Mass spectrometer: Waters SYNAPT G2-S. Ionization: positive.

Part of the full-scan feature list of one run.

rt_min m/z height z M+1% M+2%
0.39 195.1548 5.7e2 - - -
0.39 143.0360 3.9e2 - - -
0.39 831.6474 3.1e2 - - -
0.44 621.3869 4.2e2 - - -
0.44 383.2479 4.0e2 - - -
0.44 369.4277 4.0e2 - - -
0.53 710.1964 6.2e2 - - -
0.53 278.1074 5.2e2 - - -
0.53 748.5434 4.8e2 - - -
0.58 780.1601 1.1e3 - - -
0.58 327.2024 7.8e2 - - -
0.58 815.6282 7.4e2 - - -
0.58 371.0646 7.0e2 - - -
0.58 308.2169 5.0e2 - - -
0.58 322.7130 4.7e2 - - -
0.58 747.5546 4.6e2 - - -
0.58 415.2490 4.4e2 - - -
0.58 369.3478 4.1e2 - - -
0.58 414.2689 3.5e2 - - -
0.64 760.5806 5.5e2 - - -
0.64 376.3569 5.3e2 - - -
0.64 479.2740 4.9e2 - - -
0.64 380.2909 4.4e2 - - -
0.64 774.5974 4.4e2 - - -
0.64 226.1440 4.0e2 - - -
0.64 301.0738 3.6e2 - - -
0.72 349.1867 9.0e2 - - -
0.72 410.1834 5.3e2 - - -
0.72 351.1418 4.6e2 - - -
0.72 833.6911 3.3e2 - - -
0.72 443.2200 3.3e2 - - -
0.78 708.1355 6.0e2 - - -
0.78 842.6797 4.8e2 - - -
0.78 640.5916 4.6e2 - - -
0.78 844.6678 4.1e2 - - -
0.78 733.5575 4.0e2 - - -
0.78 745.5555 3.9e2 - - -
0.78 294.9292 3.8e2 - - -
0.78 748.5550 3.6e2 - - -
0.78 182.1901 3.2e2 - - -
0.86 845.6959 1.9e3 - - -
0.86 801.6401 7.7e2 - - -
0.86 702.4183 7.6e2 - - -
0.86 761.6011 5.1e2 - - -
0.86 473.3560 4.4e2 - - -
0.86 417.0327 4.1e2 - - -
0.86 805.4120 3.6e2 - - -
0.92 327.1982 8.0e2 - - -
0.92 382.2513 7.5e2 - - -
0.92 311.2021 4.8e2 - - -
0.92 365.1337 4.7e2 - - -
0.92 407.3355 4.2e2 - - -
0.92 359.2395 4.1e2 - - -
0.92 198.1859 3.2e2 - - -
1.00 689.1949 7.8e2 - - -
1.00 629.3105 6.5e2 - - -
1.00 783.1445 6.5e2 - - -
1.00 298.3463 4.9e2 - - -
1.00 838.2373 4.5e2 - - -
1.00 796.7378 4.2e2 - - -
1.00 794.7250 4.0e2 - - -
1.00 764.2155 3.5e2 - - -
1.00 137.1084 3.2e2 - - -
1.06 761.3906 4.0e2 - - -
1.06 696.6523 3.6e2 - - -
1.12 472.3532 1.7e3 - - -
1.26 147.1172 9.3e3 - - -
1.26 109.1015 6.0e3 - - -
1.26 221.0819 4.6e3 - - -
1.35 311.2367 6.3e3 - - -
1.35 133.0649 5.5e3 - - -
1.35 118.0658 4.3e3 - - -
1.41 268.1440 8.5e3 - - -
1.49 489.3183 8.4e3 - - -
1.62 343.1929 6.5e3 - - -
1.62 531.3078 4.2e3 - - -
1.85 371.2574 9.1e3 - - -
1.85 740.5198 7.1e3 - - -
1.85 590.3199 7.1e3 - - -
1.85 518.2584 5.8e3 - - -
1.91 141.0704 8.1e3 - - -
1.91 314.1418 7.8e3 - - -
1.91 536.2410 7.3e3 - - -
1.91 161.1329 7.1e3 - - -
1.91 185.1323 6.5e3 - - -
1.91 211.1478 6.3e3 - - -
1.91 169.1015 5.3e3 - - -
1.91 183.1169 5.3e3 - - -
1.91 173.1328 5.1e3 - - -
1.91 325.2527 5.0e3 - - -
1.91 239.1790 4.8e3 - - -
1.91 147.1175 4.8e3 - - -
1.91 145.1017 4.7e3 - - -
1.91 293.2262 4.4e3 - - -
1.91 253.1946 4.2e3 - - -
1.91 129.0697 4.1e3 - - -
1.91 171.1169 3.9e3 - - -
1.91 175.1484 3.7e3 - - -
1.91 131.0859 3.2e3 - - -
1.91 302.1416 3.0e3 - - -
1.91 177.1277 3.0e3 - - -
2.00 165.0702 8.0e3 - - -
2.00 213.1640 7.3e3 - - -
2.00 225.1638 6.5e3 - - -
2.00 197.1324 6.2e3 - - -
2.00 152.0627 5.3e3 - - -
2.00 157.1013 5.0e3 - - -
2.06 646.3330 2.4e3 - - -
2.06 580.3058 2.2e3 - - -
2.12 721.5036 4.8e3 1 68 -
2.12 823.5399 3.8e3 - - -
2.12 388.2379 2.7e3 - - -
2.12 713.4201 2.0e3 - - -
2.12 134.1182 1.6e3 - - -
2.20 365.1565 6.9e3 - - -
2.20 596.2986 5.5e3 - - -
2.20 321.1308 4.2e3 - - -
2.20 122.0242 4.1e3 - - -
2.20 376.2583 2.7e3 - - -
2.20 327.2006 2.3e3 - - -
2.20 437.2349 2.3e3 - - -
2.20 237.1346 2.3e3 - - -
2.20 634.2552 2.2e3 - - -
2.20 435.2053 2.1e3 - - -
2.20 499.2327 2.0e3 - - -
2.20 677.1856 1.9e3 - - -
2.20 680.3154 1.6e3 - - -
2.20 181.1092 1.5e3 - - -
2.20 349.1832 1.3e3 - - -
2.26 208.1698 7.7e3 - - -
2.26 642.3597 7.5e3 1 31 -
2.26 630.3166 6.5e3 - - -
2.26 794.5070 5.6e3 1 51 -
2.26 316.2117 3.8e3 - - -
2.26 453.1671 3.0e3 - - -
2.26 849.5065 2.9e3 - - -
2.26 514.5334 2.7e3 - - -
2.26 693.1608 2.4e3 - - -
2.26 485.3568 2.2e3 - - -
2.26 277.1044 2.2e3 - - -
2.26 154.0501 1.9e3 - - -
2.26 233.0801 1.8e3 - - -
2.26 551.6306 1.6e3 - - -
2.26 552.3097 1.6e3 - - -
2.35 696.4349 8.7e3 1 38 -
2.35 652.4094 8.6e3 - - -
2.35 740.4618 8.2e3 1 43 -
2.35 232.0830 6.2e3 - - -
2.35 824.5472 3.3e3 - - -
2.35 675.3427 2.9e3 - - -
2.35 356.0701 2.2e3 - - -
2.35 211.1188 2.1e3 - - -
2.35 118.0868 1.7e3 - - -
2.35 444.3812 1.7e3 - - -
2.35 726.0972 1.4e3 - - -
2.35 688.1993 1.3e3 - - -
2.35 538.1626 1.2e3 - - -
2.35 707.1291 1.1e3 - - -
2.41 784.4869 8.8e3 - - -
2.41 818.5074 7.9e3 1 57 -
2.41 122.0717 4.9e3 - - -
2.41 842.5066 3.8e3 1 62 -
2.41 848.5565 3.4e3 - - -
2.41 650.1673 2.5e3 - - -
2.41 666.1423 2.4e3 - - -
2.41 779.1485 2.4e3 - - -
2.41 803.5378 2.3e3 - - -
2.41 103.9561 2.3e3 - - -
2.41 705.1306 2.2e3 - - -
2.41 429.0879 2.2e3 - - -
2.41 708.1244 2.0e3 - - -
2.41 230.1398 1.9e3 - - -
2.41 550.2216 1.8e3 - - -
2.41 781.1467 1.6e3 - - -
2.41 369.2796 1.5e3 - - -
2.49 139.0982 7.8e3 - - -
2.49 248.1506 5.0e3 - - -
2.49 303.1082 3.5e3 - - -
2.49 536.1639 2.5e3 - - -
2.49 266.1609 2.4e3 - - -
2.49 613.1826 2.0e3 - - -
2.49 791.5547 2.0e3 - - -
2.49 357.0669 1.6e3 - - -
2.49 296.2944 1.3e3 - - -
2.55 466.2650 8.1e3 - - -
2.55 284.1140 5.6e3 - - -
2.55 415.0358 2.4e3 - - -
2.55 472.3420 1.7e3 - - -
2.55 255.0913 1.4e3 - - -
2.55 322.2122 1.4e3 - - -
2.61 395.2549 8.9e3 - - -
2.61 463.3037 6.7e3 - - -
2.61 426.3565 5.4e3 - - -
2.61 462.3009 5.3e3 - - -
2.61 640.3439 5.2e3 - - -
2.61 428.3725 4.8e3 - - -
2.61 500.2206 4.4e3 - - -
2.61 253.1950 4.1e3 - - -
2.61 408.2192 3.6e3 - - -
2.61 561.3545 3.3e3 - - -
2.61 761.4681 3.2e3 - - -
2.61 255.1742 2.9e3 - - -
2.61 463.1279 2.8e3 - - -
2.61 328.1571 2.2e3 - - -
2.61 772.5792 1.7e3 - - -
2.61 255.2108 1.4e3 - - -
2.70 295.2054 9.3e3 - - -
2.70 169.1012 9.2e3 - - -
2.70 354.1728 8.9e3 - - -
2.70 157.1014 8.9e3 - - -
2.70 225.1637 8.8e3 - - -
2.70 155.0857 8.7e3 - - -
2.70 213.1638 8.6e3 - - -
2.70 185.1326 8.2e3 - - -
2.70 223.1486 8.0e3 - - -
2.70 227.1798 8.0e3 - - -
2.70 153.0691 7.7e3 - - -
2.70 142.0776 7.1e3 - - -
2.70 152.0623 7.0e3 - - -
2.70 178.0776 7.0e3 - - -
2.70 241.1587 7.0e3 - - -
2.70 368.1882 7.0e3 1 22 -
2.70 171.1172 6.9e3 - - -
2.70 197.1318 6.4e3 - - -
2.70 229.1584 6.0e3 - - -
2.70 194.1091 5.9e3 - - -
2.70 309.2573 5.9e3 - - -
2.70 295.2412 5.8e3 - - -
2.70 181.1019 5.8e3 - - -
2.70 241.1953 5.6e3 - - -
2.70 237.1639 5.6e3 - - -
2.70 516.2979 5.5e3 - - -
2.70 366.1724 5.3e3 - - -
2.70 193.1022 4.8e3 - - -
2.70 762.5876 4.7e3 - - -
2.70 145.1016 4.7e3 - - -
2.70 115.0546 4.6e3 - - -
2.70 195.1163 4.6e3 - - -
2.70 143.0855 4.5e3 - - -
2.70 836.6050 4.4e3 - - -
2.70 277.1948 4.3e3 - - -
2.70 603.3656 4.3e3 - - -
2.70 239.1796 4.3e3 - - -
2.70 156.0926 4.1e3 - - -
2.70 263.1794 4.0e3 - - -
2.70 444.2556 3.9e3 - - -
2.70 243.1745 3.8e3 - - -
2.70 822.5625 3.8e3 - - -
2.70 129.0694 3.7e3 - - -
2.70 168.0811 3.6e3 - - -
2.70 596.3333 3.4e3 - - -
2.70 579.2372 3.4e3 - - -
2.70 463.2351 3.3e3 - - -
2.70 185.0967 3.0e3 - - -
2.70 180.0914 2.8e3 - - -
2.70 249.1632 2.8e3 - - -
2.70 281.1899 2.7e3 - - -
2.70 533.3232 2.7e3 - - -
2.70 279.2107 2.7e3 - - -
2.70 166.0758 2.7e3 - - -
2.70 598.3346 2.7e3 - - -
2.70 281.2263 2.6e3 - - -
2.70 235.1481 2.6e3 - - -
2.70 251.1796 2.5e3 - - -
2.70 215.1430 2.5e3 - - -
2.70 265.1950 2.4e3 - - -
2.70 818.5654 2.4e3 - - -
2.70 207.1163 2.2e3 - - -
2.70 215.1794 2.2e3 - - -
2.70 796.5845 2.2e3 - - -
2.70 555.3511 2.2e3 - - -
2.70 340.1572 2.1e3 - - -
2.70 616.1761 2.1e3 - - -
2.70 745.5556 2.1e3 - - -
2.70 406.2039 1.9e3 - - -
2.70 248.0945 1.8e3 - - -
2.70 532.3025 1.7e3 - - -
2.70 342.1730 1.7e3 - - -
2.70 356.1885 1.6e3 - - -
2.70 105.0704 1.5e3 - - -
2.76 424.3413 6.1e3 1 26 -
2.76 703.5729 4.3e3 - - -
2.76 400.3410 3.6e3 - - -
2.76 734.5660 2.1e3 - - -
2.84 534.2275 3.5e3 - - -
2.84 654.2991 1.9e3 - - -
2.84 631.3446 1.7e3 - - -
2.84 343.2957 1.0e3 - - -
2.90 193.1082 6.9e3 - - -
2.90 169.1342 4.1e3 - - -
2.90 230.2482 4.1e3 - - -
2.90 536.3018 2.3e3 - - -
2.90 666.1405 2.3e3 - - -
2.90 693.1614 2.2e3 - - -
2.90 150.0555 2.0e3 - - -
2.90 212.2374 1.0e3 - - -
2.99 453.2086 7.3e3 1 24 -
2.99 409.1829 7.2e3 1 21 -
2.99 149.0823 2.7e3 - - -
2.99 531.3084 1.7e3 - - -
2.99 277.1046 1.4e3 - - -
2.99 598.2977 1.4e3 - - -
2.99 668.1395 1.3e3 - - -
2.99 234.1486 1.2e3 - - -
2.99 437.2361 1.2e3 - - -
3.05 541.2608 8.6e3 - - -
3.05 497.2349 8.4e3 1 25 -
3.05 585.2871 7.6e3 1 30 15
3.05 263.0960 3.1e3 - - -
3.05 367.1758 1.5e3 - - -
3.05 209.1719 1.4e3 - - -
3.11 674.3427 2.2e3 - - -
3.11 630.3154 2.0e3 - - -
3.11 316.1576 2.0e3 - - -
3.11 530.3042 1.6e3 - - -
3.11 480.2451 1.3e3 - - -
3.11 635.3549 1.2e3 - - -
3.11 135.1175 1.1e3 - - -
3.11 538.1621 1.1e3 - - -
3.11 144.9826 9.9e2 - - -
3.19 550.3843 5.6e3 1 31 -
3.19 552.4008 5.5e3 - - -
3.19 572.3674 3.6e3 - - -
3.19 762.3948 1.6e3 - - -
3.19 609.2963 1.1e3 - - -
3.25 548.3657 8.9e3 - - -
3.25 538.3849 4.9e3 - - -
3.25 253.1185 1.9e3 - - -
3.25 523.2224 1.8e3 - - -
3.25 524.3135 1.5e3 - - -
3.25 547.2209 1.4e3 - - -
3.25 118.0656 1.0e3 - - -
3.34 332.2431 2.9e3 - - -
3.34 131.0022 2.5e3 - - -
3.34 167.0844 1.9e3 - - -
3.34 175.1121 1.6e3 - - -
3.40 504.3431 9.2e3 1 29 -
3.40 508.3384 6.5e3 - - -
3.40 125.0004 5.8e3 - - -
3.40 442.3518 3.5e3 - - -
3.40 191.0229 3.0e3 - - -
3.40 258.1105 2.2e3 - - -
3.40 325.2522 2.2e3 - - -
3.40 288.1260 1.8e3 - - -
3.40 599.4373 1.3e3 - - -
3.40 224.1515 1.2e3 - - -
3.48 536.2658 7.0e3 1 25 -
3.48 514.2798 4.8e3 - - -
3.48 508.3746 4.0e3 - - -
3.48 452.2792 3.7e3 - - -
3.48 538.2444 2.7e3 - - -
3.48 666.3833 2.7e3 - - -
3.48 440.3350 2.4e3 - - -
3.48 688.3444 2.3e3 - - -
3.48 416.3361 2.1e3 - - -
3.48 485.2560 2.0e3 - - -
3.48 327.2678 1.5e3 - - -
3.48 594.3078 1.5e3 - - -
3.48 357.2713 1.4e3 - - -
3.48 750.5614 1.3e3 - - -
3.48 191.1427 1.1e3 - - -
3.48 427.3611 1.1e3 - - -
3.48 342.0181 1.0e3 - - -
3.48 266.9989 9.7e2 - - -
3.54 590.1938 9.3e3 1 29 -
3.54 574.2195 7.1e3 1 35 -
3.54 317.2260 3.3e3 - - -
3.54 514.2866 2.7e3 - - -
3.54 670.3344 2.4e3 1 52 -
3.54 558.2439 2.3e3 - - -
3.54 626.3637 1.8e3 - - -
3.54 307.2421 1.7e3 - - -
3.54 282.0512 1.4e3 - - -
3.54 476.2458 1.4e3 - - -
3.54 562.2598 9.9e2 - - -
3.60 482.3596 5.8e3 - - -
3.60 508.2816 3.0e3 1 46 -
3.60 191.0487 3.0e3 - - -
3.60 644.3751 1.7e3 - - -
3.60 414.3179 1.3e3 - - -
3.60 217.1053 1.3e3 - - -
3.69 564.2463 5.3e3 1 37 -
3.69 468.3075 4.9e3 1 32 -
3.69 646.3336 3.2e3 1 33 -
3.69 481.2283 1.4e3 - - -
3.69 357.0671 1.3e3 - - -
3.75 484.2806 7.2e3 1 35 -
3.75 627.5328 5.2e3 1 34 -
3.75 464.3121 4.7e3 - - -
3.75 518.2603 4.7e3 - - -
3.75 524.2729 3.5e3 - - -
3.75 664.3434 3.0e3 - - -
3.75 213.1257 2.1e3 - - -
3.75 570.2500 2.0e3 - - -
3.75 625.5168 1.8e3 - - -
3.75 836.5369 1.3e3 - - -
3.75 340.2924 1.0e3 - - -
3.83 599.5015 2.6e3 - - -
3.83 705.1307 2.2e3 - - -
3.83 623.5024 1.9e3 - - -
